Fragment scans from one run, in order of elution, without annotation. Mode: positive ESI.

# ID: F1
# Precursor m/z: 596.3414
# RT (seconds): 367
187.112 / 130
203.184 / 167
207.146 / 102
236.142 / 104
249.168 / 130
263.135 / 391
281.146 / 124
363.189 / 999
364.188 / 277
365.204 / 145
383.196 / 186
384.207 / 133
401.206 / 253
455.249 / 133
483.251 / 290
549.315 / 128
555.285 / 130
557.267 / 104
574.261 / 137
584.908 / 104
593.339 / 126
594.264 / 151
END

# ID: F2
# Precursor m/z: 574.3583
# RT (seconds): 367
86.978 / 155
132.096 / 239
149.132 / 168
168.138 / 283
169.142 / 155
186.148 / 427
196.134 / 299
214.144 / 999
215.142 / 235
226.175 / 168
322.965 / 158
326.121 / 168
356.683 / 192
362.200 / 528
364.195 / 209
372.130 / 198
447.283 / 464
511.752 / 198
517.286 / 185
535.772 / 185
546.352 / 309
571.315 / 192
END

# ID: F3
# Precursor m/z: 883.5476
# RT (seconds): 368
203.176 / 125
213.098 / 115
257.223 / 516
258.230 / 245
259.246 / 130
269.047 / 119
271.066 / 174
273.219 / 113
373.155 / 119
441.296 / 119
564.297 / 191
575.286 / 119
589.284 / 253
592.301 / 128
596.328 / 128
605.296 / 115
853.465 / 117
865.512 / 147
866.514 / 111
871.503 / 121
881.522 / 323
883.534 / 999
END

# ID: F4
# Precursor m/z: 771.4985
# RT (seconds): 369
173.128 / 838
198.104 / 632
203.144 / 749
257.227 / 823
307.224 / 691
362.915 / 573
420.798 / 602
421.170 / 720
449.250 / 632
451.290 / 588
459.265 / 602
498.191 / 632
499.196 / 911
519.207 / 647
555.206 / 632
597.333 / 999
604.221 / 661
611.341 / 617
636.273 / 749
658.381 / 676
752.784 / 617
769.429 / 735
END

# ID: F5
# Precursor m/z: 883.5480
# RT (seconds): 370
257.227 / 999
258.233 / 248
259.255 / 135
269.044 / 185
275.233 / 197
297.040 / 121
315.227 / 144
466.305 / 144
545.289 / 576
546.288 / 291
547.306 / 137
573.280 / 262
575.294 / 156
589.279 / 439
590.279 / 125
596.331 / 322
597.327 / 326
847.496 / 160
852.555 / 203
865.523 / 183
871.500 / 312
881.519 / 435
END

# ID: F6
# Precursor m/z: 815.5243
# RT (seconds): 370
151.073 / 400
207.106 / 580
231.110 / 460
247.196 / 560
263.147 / 440
267.169 / 450
271.169 / 420
287.051 / 410
321.179 / 420
333.199 / 410
357.202 / 460
363.219 / 520
387.163 / 460
394.181 / 600
419.181 / 659
520.251 / 450
596.348 / 450
675.248 / 470
686.752 / 430
812.437 / 470
812.516 / 420
813.534 / 999
END

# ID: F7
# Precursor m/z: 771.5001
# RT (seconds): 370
163.150 / 632
171.118 / 706
219.134 / 985
257.229 / 676
277.249 / 706
324.093 / 999
391.101 / 558
421.231 / 573
425.309 / 646
446.668 / 867
476.236 / 955
514.240 / 617
526.237 / 940
532.290 / 632
564.237 / 646
593.264 / 617
596.321 / 970
630.303 / 602
695.049 / 588
723.189 / 662
730.282 / 617
769.421 / 588
END

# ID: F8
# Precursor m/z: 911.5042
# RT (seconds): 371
149.137 / 134
173.037 / 102
203.174 / 164
235.103 / 100
257.224 / 128
301.076 / 100
339.092 / 106
387.148 / 98
407.168 / 106
447.255 / 174
464.294 / 104
481.262 / 98
514.073 / 98
596.338 / 327
617.239 / 102
703.886 / 106
836.491 / 98
891.526 / 130
893.494 / 193
908.531 / 102
909.546 / 209
911.491 / 999
END

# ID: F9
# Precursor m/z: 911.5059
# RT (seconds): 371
227.178 / 39
257.225 / 69
438.237 / 41
441.293 / 38
447.251 / 97
477.282 / 52
483.260 / 48
557.296 / 39
596.324 / 77
635.238 / 54
637.277 / 49
706.424 / 47
876.488 / 52
878.496 / 43
893.502 / 55
895.505 / 116
896.469 / 47
907.525 / 77
908.520 / 58
908.540 / 109
909.540 / 120
911.496 / 999
END

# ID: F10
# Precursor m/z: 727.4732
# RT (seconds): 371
109.948 / 733
152.151 / 749
199.041 / 733
220.932 / 733
265.108 / 849
271.828 / 899
288.141 / 733
333.178 / 799
432.271 / 799
439.267 / 716
443.285 / 766
447.263 / 799
455.265 / 783
482.840 / 882
527.366 / 783
558.273 / 832
645.393 / 866
657.886 / 882
667.354 / 749
684.345 / 816
685.402 / 799
705.298 / 999
END

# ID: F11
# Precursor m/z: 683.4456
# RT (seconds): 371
133.097 / 923
175.075 / 754
199.100 / 923
224.109 / 735
241.085 / 980
250.159 / 811
251.129 / 923
265.160 / 829
312.068 / 905
362.893 / 754
407.161 / 943
463.232 / 905
464.274 / 886
525.234 / 829
526.763 / 754
537.179 / 791
543.795 / 754
601.169 / 999
637.324 / 754
660.994 / 811
681.260 / 848
681.378 / 886
END

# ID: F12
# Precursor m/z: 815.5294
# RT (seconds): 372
55.968 / 645
159.093 / 614
189.091 / 738
202.105 / 999
226.951 / 599
247.063 / 614
258.226 / 630
261.031 / 645
265.104 / 692
265.159 / 738
341.270 / 783
371.650 / 692
379.243 / 707
419.151 / 661
447.232 / 614
499.005 / 676
552.322 / 630
556.295 / 845
712.951 / 753
729.450 / 830
778.485 / 630
798.419 / 814
END

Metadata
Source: Cyanobacteria
Acquired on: maXis
Preparation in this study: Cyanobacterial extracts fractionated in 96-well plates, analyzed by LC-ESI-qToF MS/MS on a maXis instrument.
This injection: method: LC-ESI-qToF MS/MS, maXis
Project: Cyanobacteria
